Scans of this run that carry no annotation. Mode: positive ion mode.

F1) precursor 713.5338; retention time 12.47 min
713.5352/100  709.5798/1  310.2820/1  710.5813/1  309.2865/1  417.2806/1  575.3809/1  332.2724/1  607.4019/1

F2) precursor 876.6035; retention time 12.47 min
876.6050/100  117.0903/37  607.4049/35  563.3771/29  175.1300/29  679.4557/28  709.4727/26  874.9366/25  723.4874/25  173.1172/22  753.4909/22  665.4495/21  872.8391/21  825.5545/21  613.4017/20  839.5723/20  549.3624/20  97.0650/20

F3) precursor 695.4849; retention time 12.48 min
695.4852/100  391.2437/11  163.0369/10  453.2978/9  591.8986/8  433.2834/7  422.2789/6  607.4022/6  505.3357/6  564.3747/6  467.2772/6  591.3768/5  491.3135/5  446.2899/5  549.3628/5  451.7990/4  299.1858/4  237.1536/4

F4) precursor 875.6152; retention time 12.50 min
173.1141/100  679.4590/87  622.4334/83  607.4022/82  781.5262/82  621.4190/79  549.3558/70  175.1325/67  875.6208/65  737.5010/63  117.0923/61  839.5763/58  115.0756/55  642.9328/53  505.3315/51  709.4656/49  541.3444/48  665.4399/47

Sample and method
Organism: Cyanobacteria
MS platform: maXis
Project: Cyanobacteria Plate 32 33 34
Accession: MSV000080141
